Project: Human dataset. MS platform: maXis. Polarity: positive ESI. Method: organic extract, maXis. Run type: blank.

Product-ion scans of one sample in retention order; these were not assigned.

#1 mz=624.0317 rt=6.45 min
+ (up to 8%): 331.9531 351.9583 393.9694 413.9773 415.9710 455.9859 457.9829 475.9919 477.9880 541.0095 558.0153 624.0312 | ++ (8 to 33%): 540.0048 | +++ (over 33%): 622.0286

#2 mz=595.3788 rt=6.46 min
++ (8 to 33%): 162.9055 258.1096 265.9734 282.8323 311.1164 322.9476 331.1868 335.8624 404.9340 458.8578 479.9066 516.6888 592.5114 | +++ (over 33%): 595.3812

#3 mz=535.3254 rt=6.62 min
+ (up to 8%): 140.9671 209.9553 471.1184 | ++ (8 to 33%): 140.0458 155.0323 245.9248 291.8613 293.2110 300.9733 310.9915 409.7177 524.3052 533.3421 | +++ (over 33%): 535.3255

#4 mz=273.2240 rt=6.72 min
++ (8 to 33%): 105.0706 107.0881 111.0795 135.0853 145.1019 161.1367 163.1116 173.0972 188.1205 201.1646 213.1654 230.1434 258.2062 | +++ (over 33%): 273.2226

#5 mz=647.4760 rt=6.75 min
++ (8 to 33%): 143.9960 188.0161 207.2158 227.1060 254.1526 310.1524 311.7593 316.9859 322.9665 340.0513 525.8682 542.7070 587.3347 | +++ (over 33%): 647.4764

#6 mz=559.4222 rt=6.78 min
+ (up to 8%): 151.0450 155.9034 158.9666 160.1236 180.1039 261.1266 274.0277 475.1172 476.6696 540.4208 | ++ (8 to 33%): 260.9018 264.2775 308.9537 | +++ (over 33%): 559.4213

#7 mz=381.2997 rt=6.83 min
++ (8 to 33%): 97.1056 | +++ (over 33%): 121.1008 125.0981 135.1179 156.1439 173.1403 177.1705 185.0102 201.1086 214.2570 287.2696 310.1863 327.1941 381.3021

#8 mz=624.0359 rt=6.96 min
+ (up to 8%): 269.9360 289.9444 331.9539 393.9720 413.9770 415.9736 455.9897 475.9964 477.9911 541.0135 558.0181 624.0349 | ++ (8 to 33%): 540.0078 | +++ (over 33%): 622.0325

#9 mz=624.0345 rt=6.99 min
+ (up to 8%): 289.9448 331.9547 351.9603 393.9709 413.9769 415.9757 455.9885 475.9946 477.9908 541.0096 558.0181 624.0353 | ++ (8 to 33%): 540.0081 | +++ (over 33%): 622.0319

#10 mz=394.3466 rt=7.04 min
+ (up to 8%): 115.9652 135.0994 140.9936 173.0089 184.0753 184.9861 189.0030 199.0048 209.0873 322.2540 323.2646 379.1865 | ++ (8 to 33%): 134.0970 | +++ (over 33%): 394.3470

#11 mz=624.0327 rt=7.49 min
+ (up to 8%): 331.9521 351.9593 393.9703 413.9750 415.9720 455.9863 457.9818 475.9917 477.9885 541.0068 558.0160 624.0325 | ++ (8 to 33%): 540.0054 | +++ (over 33%): 622.0295

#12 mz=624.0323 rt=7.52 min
+ (up to 8%): 289.9431 331.9538 351.9591 393.9698 413.9745 415.9716 455.9887 475.9926 477.9878 541.0079 558.0152 624.0319 | ++ (8 to 33%): 540.0059 | +++ (over 33%): 622.0293

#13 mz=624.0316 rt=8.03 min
+ (up to 8%): 289.9426 331.9522 351.9586 393.9694 413.9747 415.9725 455.9854 475.9925 477.9877 541.0085 558.0155 624.0335 | ++ (8 to 33%): 540.0042 | +++ (over 33%): 622.0288

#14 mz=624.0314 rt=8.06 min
+ (up to 8%): 289.9429 331.9530 351.9583 393.9699 413.9759 415.9705 455.9861 475.9919 477.9877 541.0074 558.0151 624.0320 | ++ (8 to 33%): 540.0052 | +++ (over 33%): 622.0288

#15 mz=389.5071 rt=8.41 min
+++ (over 33%): 114.9189 168.0068 192.0631 228.9725 246.9188 268.9899 286.7914 291.9390 299.9913 313.9307 318.9987 355.9616 373.9636 374.0109

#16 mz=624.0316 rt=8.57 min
+ (up to 8%): 289.9423 331.9531 351.9580 393.9692 413.9760 415.9702 455.9849 475.9915 477.9879 541.0060 558.0140 624.0311 | ++ (8 to 33%): 540.0048 | +++ (over 33%): 622.0289

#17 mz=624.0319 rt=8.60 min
+ (up to 8%): 289.9416 331.9525 351.9587 393.9693 413.9746 415.9705 455.9844 475.9909 477.9875 541.0063 558.0154 624.0312 | ++ (8 to 33%): 540.0047 | +++ (over 33%): 622.0284

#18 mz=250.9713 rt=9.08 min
+ (up to 8%): 194.9610 | ++ (8 to 33%): 98.9761 116.9627 118.9924 133.9706 151.9262 161.0611 177.1764 186.0451 187.9178 195.1054 229.9541 248.8623 | +++ (over 33%): 115.9582

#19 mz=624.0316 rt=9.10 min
+ (up to 8%): 289.9426 331.9523 393.9696 413.9749 415.9706 455.9854 457.9833 475.9921 477.9878 541.0070 558.0145 624.0312 | ++ (8 to 33%): 540.0043 | +++ (over 33%): 622.0289

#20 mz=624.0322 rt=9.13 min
+ (up to 8%): 289.9424 331.9523 393.9695 413.9761 415.9707 455.9861 475.9918 477.9876 541.0082 558.0154 624.0319 | ++ (8 to 33%): 540.0044 | +++ (over 33%): 622.0292

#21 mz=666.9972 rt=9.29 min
+ (up to 8%): 244.9176 310.0091 394.8809 519.9878 535.1356 566.6522 624.0217 624.0703 | ++ (8 to 33%): 540.0037 558.0121 582.0051 602.0256 623.0260 | +++ (over 33%): 622.0281

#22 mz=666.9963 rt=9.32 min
+ (up to 8%): 404.1101 478.0487 | ++ (8 to 33%): 195.1110 331.9539 351.9588 397.2942 455.9852 520.0283 540.0053 558.0082 602.0217 622.1072 623.0285 | +++ (over 33%): 622.0259

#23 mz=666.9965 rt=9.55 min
+ (up to 8%): 229.8456 302.0083 404.8815 432.8254 540.0067 573.0627 621.4858 626.3267 | ++ (8 to 33%): 289.9442 475.9994 477.9836 558.0198 623.0264 | +++ (over 33%): 622.0294

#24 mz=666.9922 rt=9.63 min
+ (up to 8%): 369.8989 394.9680 443.9418 620.2282 621.9025 | ++ (8 to 33%): 148.0750 455.9765 478.0022 499.5240 540.0093 540.1182 623.0287 624.0293 | +++ (over 33%): 622.0252

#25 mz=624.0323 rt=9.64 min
+ (up to 8%): 331.9524 351.9588 393.9692 413.9753 415.9706 455.9864 457.9832 475.9915 477.9876 541.0070 558.0145 624.0319 | ++ (8 to 33%): 540.0045 | +++ (over 33%): 622.0289

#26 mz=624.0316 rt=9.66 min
+ (up to 8%): 331.9523 351.9598 393.9689 413.9747 415.9701 455.9864 457.9836 475.9915 477.9878 541.0071 558.0149 624.0316 | ++ (8 to 33%): 540.0043 | +++ (over 33%): 622.0285

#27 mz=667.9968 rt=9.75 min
+ (up to 8%): 120.0835 129.9428 215.0803 558.0184 558.5290 604.3513 605.8720 607.6298 618.0272 624.0276 | ++ (8 to 33%): 415.9727 539.9983 623.0312 | +++ (over 33%): 622.0271

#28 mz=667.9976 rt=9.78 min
+ (up to 8%): 197.9393 309.0056 431.1854 477.9906 518.0900 619.0504 626.5508 | ++ (8 to 33%): 146.0909 174.9846 371.2304 540.0097 558.0096 623.0330 | +++ (over 33%): 622.0254

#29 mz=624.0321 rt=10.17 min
+ (up to 8%): 331.9525 351.9599 393.9689 413.9761 415.9719 455.9867 457.9828 475.9918 477.9881 541.0090 558.0148 624.0329 | ++ (8 to 33%): 540.0049 | +++ (over 33%): 622.0287

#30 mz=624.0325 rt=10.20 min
+ (up to 8%): 289.9416 331.9539 351.9603 393.9702 413.9746 415.9717 455.9856 475.9937 477.9888 541.0062 558.0137 624.0323 | ++ (8 to 33%): 540.0046 | +++ (over 33%): 622.0284

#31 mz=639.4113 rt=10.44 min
+ (up to 8%): 162.9017 184.8921 287.1779 314.8887 325.2141 331.1821 339.1589 411.7333 441.7285 449.6934 503.8468 553.3080 | ++ (8 to 33%): 184.0793 | +++ (over 33%): 639.4103

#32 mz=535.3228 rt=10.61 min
+ (up to 8%): 116.9502 118.9623 139.0380 183.0643 288.9834 295.0030 302.9838 317.0028 335.0130 336.1869 409.1797 | ++ (8 to 33%): 271.1148 314.9958 | +++ (over 33%): 535.3209

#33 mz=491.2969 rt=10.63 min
++ (8 to 33%): 155.0078 176.9865 177.0235 210.9237 251.0598 286.9035 321.2358 341.9962 351.0690 366.6916 371.8406 388.6854 489.4033 | +++ (over 33%): 491.2974

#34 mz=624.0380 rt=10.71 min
+ (up to 8%): 289.9464 331.9562 351.9608 393.9728 413.9783 415.9742 455.9898 475.9966 477.9922 541.0122 558.0203 624.0369 | ++ (8 to 33%): 540.0094 | +++ (over 33%): 622.0339

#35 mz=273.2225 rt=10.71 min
++ (8 to 33%): 95.0848 97.0643 105.0728 111.0830 121.1011 142.0792 145.1021 148.0873 155.1073 156.0917 158.9808 163.1099 218.2042 | +++ (over 33%): 273.2245

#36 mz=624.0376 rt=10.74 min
+ (up to 8%): 331.9568 351.9636 393.9733 413.9796 415.9767 455.9890 457.9865 475.9986 477.9930 541.0140 558.0217 624.0410 | ++ (8 to 33%): 540.0114 | +++ (over 33%): 622.0356

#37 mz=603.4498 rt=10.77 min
++ (8 to 33%): 150.0233 215.0746 301.1456 309.2079 333.9099 342.0664 342.1914 371.0941 409.0901 453.1396 467.1317 504.6755 514.6646 | +++ (over 33%): 603.4485

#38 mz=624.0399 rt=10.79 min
+ (up to 8%): 289.9465 331.9567 351.9638 393.9744 413.9814 415.9758 455.9919 475.9987 477.9940 541.0140 558.0215 624.0398 | ++ (8 to 33%): 540.0118 | +++ (over 33%): 622.0367

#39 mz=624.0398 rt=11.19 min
+ (up to 8%): 331.9547 351.9638 373.9652 393.9741 413.9797 415.9742 455.9902 475.9975 477.9923 541.0126 558.0185 624.0382 | ++ (8 to 33%): 540.0106 | +++ (over 33%): 622.0336

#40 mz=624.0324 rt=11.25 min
+ (up to 8%): 289.9415 331.9541 351.9593 393.9711 413.9764 415.9701 455.9876 475.9922 477.9894 541.0083 558.0152 624.0312 | ++ (8 to 33%): 540.0053 | +++ (over 33%): 622.0290

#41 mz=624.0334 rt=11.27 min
+ (up to 8%): 331.9538 351.9605 393.9695 413.9765 415.9735 455.9868 457.9809 475.9927 477.9895 541.0088 558.0160 624.0330 | ++ (8 to 33%): 540.0053 | +++ (over 33%): 622.0289

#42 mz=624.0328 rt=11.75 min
+ (up to 8%): 289.9412 331.9529 351.9583 393.9689 413.9770 415.9718 455.9861 475.9936 477.9883 541.0082 558.0146 624.0309 | ++ (8 to 33%): 540.0047 | +++ (over 33%): 622.0291

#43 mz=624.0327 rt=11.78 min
+ (up to 8%): 125.9909 331.9524 351.9610 393.9702 413.9753 415.9714 455.9852 475.9935 477.9874 541.0068 558.0148 624.0312 | ++ (8 to 33%): 540.0051 | +++ (over 33%): 622.0289

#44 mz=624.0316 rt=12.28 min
+ (up to 8%): 289.9431 331.9522 351.9592 393.9692 413.9755 415.9700 455.9862 475.9918 477.9882 541.0062 558.0141 624.0322 | ++ (8 to 33%): 540.0043 | +++ (over 33%): 622.0288

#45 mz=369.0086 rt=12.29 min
+++ (over 33%): 100.9691 186.9981 222.9371 229.9226 246.9217 247.9300 248.9785 254.8687 271.9318 314.9495 328.0023 331.9555 333.8943 348.9522

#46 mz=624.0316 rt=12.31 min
+ (up to 8%): 289.9414 331.9535 351.9594 393.9699 413.9745 415.9718 455.9855 475.9911 477.9883 541.0067 558.0134 624.0341 | ++ (8 to 33%): 540.0042 | +++ (over 33%): 622.0287

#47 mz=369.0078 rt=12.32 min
+++ (over 33%): 120.9751 145.9948 186.9622 247.9280 248.9839 257.9050 269.9330 271.9385 288.9973 290.9233 312.9490 324.7969 330.9370 355.9642

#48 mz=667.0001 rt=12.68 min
+ (up to 8%): 125.9928 188.9193 302.8726 324.2274 455.9770 457.9807 475.9865 621.8279 624.0262 656.9377 | ++ (8 to 33%): 539.9981 602.0214 623.0272 | +++ (over 33%): 622.0266

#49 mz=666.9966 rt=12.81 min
+ (up to 8%): 379.8511 413.9703 433.8311 452.6577 477.9894 570.1497 622.1669 628.9911 | ++ (8 to 33%): 351.9567 540.0074 602.0170 622.1137 | +++ (over 33%): 622.0269 623.0273

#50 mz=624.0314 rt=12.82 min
+ (up to 8%): 290.9259 331.9525 351.9582 393.9699 413.9749 415.9710 455.9857 475.9922 477.9877 541.0051 558.0153 624.0312 | ++ (8 to 33%): 540.0051 | +++ (over 33%): 622.0291

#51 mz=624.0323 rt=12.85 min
+ (up to 8%): 331.9524 351.9591 393.9695 413.9746 415.9711 455.9853 475.9928 477.9875 541.0068 558.0138 624.0306 | ++ (8 to 33%): 540.0044 | +++ (over 33%): 622.0287

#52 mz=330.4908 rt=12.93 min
++ (8 to 33%): 95.0877 191.8678 200.8673 202.8715 220.8897 225.9000 226.8930 236.8815 264.8705 282.8827 | +++ (over 33%): 172.8617 190.8712 208.8816 246.8629

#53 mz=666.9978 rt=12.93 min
+ (up to 8%): 326.9785 385.9968 393.9713 455.9734 456.0078 478.9967 502.7143 558.0159 623.0911 645.0956 | ++ (8 to 33%): 540.0007 602.0339 623.0329 | +++ (over 33%): 622.0247

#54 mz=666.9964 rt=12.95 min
+ (up to 8%): 270.9759 411.9921 475.9986 477.9800 520.0011 541.0137 582.0100 602.0223 622.1095 622.1295 624.0276 | ++ (8 to 33%): 539.9993 623.0270 | +++ (over 33%): 622.0276

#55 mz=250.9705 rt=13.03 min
++ (8 to 33%): 112.9691 113.9618 114.9595 121.0679 133.9692 134.9718 138.9863 166.9181 186.0510 193.8913 194.9390 198.9054 233.8044 | +++ (over 33%): 115.9585

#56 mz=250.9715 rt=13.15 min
+ (up to 8%): 122.9517 134.9710 | ++ (8 to 33%): 113.9600 114.9620 116.9644 125.9587 133.9689 152.9521 167.9212 170.0296 188.9139 203.9353 229.9754 | +++ (over 33%): 115.9593

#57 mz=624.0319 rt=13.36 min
+ (up to 8%): 289.9421 331.9526 351.9604 393.9701 413.9747 415.9709 455.9857 475.9922 477.9872 541.0057 558.0147 624.0313 | ++ (8 to 33%): 540.0042 | +++ (over 33%): 622.0285

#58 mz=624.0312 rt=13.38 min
+ (up to 8%): 289.9425 331.9526 351.9589 393.9690 413.9753 415.9709 455.9864 475.9915 477.9882 541.0060 558.0145 624.0316 | ++ (8 to 33%): 540.0041 | +++ (over 33%): 622.0287

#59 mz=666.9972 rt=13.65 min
+ (up to 8%): 164.9543 232.9149 340.1711 357.2256 415.9777 517.9955 540.0170 569.8134 602.0249 | ++ (8 to 33%): 477.9860 541.0104 602.0622 623.0286 | +++ (over 33%): 622.0250

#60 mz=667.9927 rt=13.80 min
++ (8 to 33%): 152.0538 198.9981 248.9799 323.2192 351.7727 374.7472 411.9803 543.0139 568.7699 621.4321 622.1343 623.0307 | +++ (over 33%): 539.9987 622.0250

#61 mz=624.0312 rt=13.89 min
+ (up to 8%): 289.9434 331.9531 351.9588 393.9702 413.9758 415.9724 455.9871 475.9929 477.9879 541.0084 558.0165 624.0309 | ++ (8 to 33%): 540.0047 | +++ (over 33%): 622.0292

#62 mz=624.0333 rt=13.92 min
+ (up to 8%): 289.9422 331.9529 351.9590 393.9699 413.9759 415.9707 455.9854 475.9912 477.9876 541.0066 558.0147 624.0313 | ++ (8 to 33%): 540.0050 | +++ (over 33%): 622.0292

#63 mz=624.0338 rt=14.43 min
+ (up to 8%): 269.9348 331.9512 351.9602 393.9695 413.9766 415.9723 455.9861 475.9926 477.9880 541.0076 558.0154 624.0318 | ++ (8 to 33%): 540.0048 | +++ (over 33%): 622.0289

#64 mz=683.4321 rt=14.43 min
+ (up to 8%): 151.0091 215.0573 241.2056 248.2517 299.1830 323.2480 380.6813 383.1674 443.8252 469.6769 528.2433 609.8426 | ++ (8 to 33%): 200.0652 | +++ (over 33%): 683.4307

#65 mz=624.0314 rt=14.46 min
+ (up to 8%): 331.9532 351.9602 393.9699 413.9756 415.9709 455.9879 457.9825 475.9946 477.9879 541.0066 558.0158 624.0314 | ++ (8 to 33%): 540.0063 | +++ (over 33%): 622.0288

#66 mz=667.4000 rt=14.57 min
++ (8 to 33%): 170.9642 247.9324 351.1507 380.9372 394.0645 446.7109 504.3565 510.8771 541.0016 623.0114 664.4630 665.3824 | +++ (over 33%): 622.0264 667.3980

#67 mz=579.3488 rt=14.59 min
+ (up to 8%): 121.1096 135.1120 167.1033 170.0583 225.1302 357.0005 431.9996 443.1345 444.1432 460.0001 477.8670 510.9940 | ++ (8 to 33%): 301.1372 | +++ (over 33%): 579.3466

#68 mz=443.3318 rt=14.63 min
++ (8 to 33%): 120.9631 125.0347 141.9335 155.0219 162.9057 176.0093 195.1086 227.1689 248.0808 259.1712 265.1445 331.8459 441.2996 | +++ (over 33%): 443.3316

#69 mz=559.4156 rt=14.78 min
+ (up to 8%): 76.9710 184.8949 303.2224 375.0474 | ++ (8 to 33%): 139.0075 201.1097 246.8942 303.8874 307.2195 327.9500 368.7303 439.7305 457.3009 | +++ (over 33%): 559.4160

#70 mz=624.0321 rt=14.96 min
+ (up to 8%): 331.9527 351.9590 393.9713 413.9770 415.9701 455.9870 457.9810 475.9927 477.9889 541.0063 558.0139 624.0312 | ++ (8 to 33%): 540.0047 | +++ (over 33%): 622.0288

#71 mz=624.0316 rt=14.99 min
+ (up to 8%): 289.9421 331.9536 351.9602 393.9698 413.9762 415.9727 455.9855 475.9926 477.9888 541.0070 558.0161 624.0328 | ++ (8 to 33%): 540.0049 | +++ (over 33%): 622.0290

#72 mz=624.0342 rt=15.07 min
+ (up to 8%): 125.9917 331.9534 351.9583 393.9687 413.9754 415.9720 455.9876 475.9931 477.9883 541.0096 558.0167 624.0308 | ++ (8 to 33%): 540.0049 | +++ (over 33%): 622.0286

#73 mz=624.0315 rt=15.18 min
+ (up to 8%): 289.9406 331.9543 351.9602 393.9692 413.9754 415.9720 455.9867 475.9932 477.9895 541.0069 558.0165 624.0315 | ++ (8 to 33%): 540.0057 | +++ (over 33%): 622.0294

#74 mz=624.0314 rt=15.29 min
+ (up to 8%): 289.9420 331.9526 351.9599 393.9692 413.9772 415.9702 455.9872 475.9923 477.9883 541.0083 558.0147 624.0339 | ++ (8 to 33%): 540.0048 | +++ (over 33%): 622.0287

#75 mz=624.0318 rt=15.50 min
+ (up to 8%): 289.9418 329.9590 331.9531 393.9708 413.9759 415.9715 455.9868 475.9930 477.9888 541.0076 558.0162 624.0313 | ++ (8 to 33%): 540.0050 | +++ (over 33%): 622.0291

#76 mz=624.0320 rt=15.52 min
+ (up to 8%): 289.9419 331.9534 351.9590 393.9688 413.9749 415.9712 455.9858 475.9920 477.9886 541.0058 558.0140 624.0349 | ++ (8 to 33%): 540.0056 | +++ (over 33%): 622.0292

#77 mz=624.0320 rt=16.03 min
+ (up to 8%): 289.9415 331.9524 351.9575 393.9687 413.9757 415.9700 455.9848 475.9920 477.9883 541.0068 558.0144 624.0322 | ++ (8 to 33%): 540.0038 | +++ (over 33%): 622.0285

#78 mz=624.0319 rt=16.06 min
+ (up to 8%): 289.9428 331.9528 351.9587 393.9693 413.9752 415.9701 455.9858 475.9921 477.9885 541.0072 558.0165 624.0307 | ++ (8 to 33%): 540.0054 | +++ (over 33%): 622.0292

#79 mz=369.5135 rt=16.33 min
+++ (over 33%): 120.9773 161.0006 189.0450 227.9692 247.9304 274.9308 285.9627 297.9855 300.1563 305.8908 311.9491 331.9530 333.9435 355.9576

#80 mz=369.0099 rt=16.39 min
+++ (over 33%): 100.9704 148.9713 226.9821 243.9372 247.9344 279.8594 280.8179 291.9483 293.9454 297.9902 311.0042 311.9421 355.9508 356.9513

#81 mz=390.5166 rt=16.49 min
+++ (over 33%): 125.9930 187.9316 213.8984 229.9232 257.8189 270.9803 272.0010 272.7818 285.9877 317.9977 327.1530 328.9967 352.7910 353.9530

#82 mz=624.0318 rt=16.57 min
+ (up to 8%): 289.9428 331.9521 351.9582 393.9700 413.9768 415.9705 455.9860 475.9924 477.9879 541.0070 558.0143 624.0315 | ++ (8 to 33%): 540.0047 | +++ (over 33%): 622.0290

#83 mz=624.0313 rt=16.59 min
+ (up to 8%): 289.9427 331.9524 351.9586 393.9695 413.9756 415.9709 455.9857 475.9910 477.9874 541.0073 558.0142 624.0313 | ++ (8 to 33%): 540.0046 | +++ (over 33%): 622.0287

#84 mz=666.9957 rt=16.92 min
+ (up to 8%): 159.9683 232.9634 290.9257 365.7628 413.9596 416.9334 455.9780 477.9857 545.6158 621.8286 622.1349 | ++ (8 to 33%): 540.0079 623.0298 | +++ (over 33%): 622.0282

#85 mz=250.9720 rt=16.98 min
++ (8 to 33%): 99.9834 113.9639 114.9681 127.9498 133.9702 151.9117 167.1468 170.1204 174.9296 186.0426 186.9221 187.9214 195.8699 | +++ (over 33%): 115.9583

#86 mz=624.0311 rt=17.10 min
+ (up to 8%): 331.9532 393.9694 413.9755 415.9709 455.9848 475.9919 477.9876 541.0062 558.0143 624.0314 | ++ (8 to 33%): 540.0038 | +++ (over 33%): 622.0284

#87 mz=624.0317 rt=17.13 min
+ (up to 8%): 269.9367 331.9524 351.9584 393.9697 413.9751 415.9704 455.9865 475.9913 477.9875 541.0060 558.0148 624.0312 | ++ (8 to 33%): 540.0048 | +++ (over 33%): 622.0286

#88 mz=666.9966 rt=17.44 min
+ (up to 8%): 133.0681 301.2183 413.8668 517.9732 | ++ (8 to 33%): 160.0765 373.7878 391.8932 493.1874 494.8884 500.1778 520.0427 540.0051 623.0306 | +++ (over 33%): 622.0239

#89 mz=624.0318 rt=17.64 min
+ (up to 8%): 331.9527 351.9589 393.9705 413.9756 415.9713 455.9868 457.9807 475.9920 477.9887 541.0069 558.0149 624.0319 | ++ (8 to 33%): 540.0047 | +++ (over 33%): 622.0289

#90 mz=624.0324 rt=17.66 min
+ (up to 8%): 289.9430 331.9530 351.9590 393.9697 413.9755 415.9700 455.9856 475.9920 477.9882 541.0081 558.0137 624.0314 | ++ (8 to 33%): 540.0043 | +++ (over 33%): 622.0287

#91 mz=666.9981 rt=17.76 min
+ (up to 8%): 277.1559 297.0823 436.3524 | ++ (8 to 33%): 307.9655 362.9249 368.6768 403.3437 446.3074 540.0010 558.0176 602.0232 622.1293 623.0258 | +++ (over 33%): 622.0253
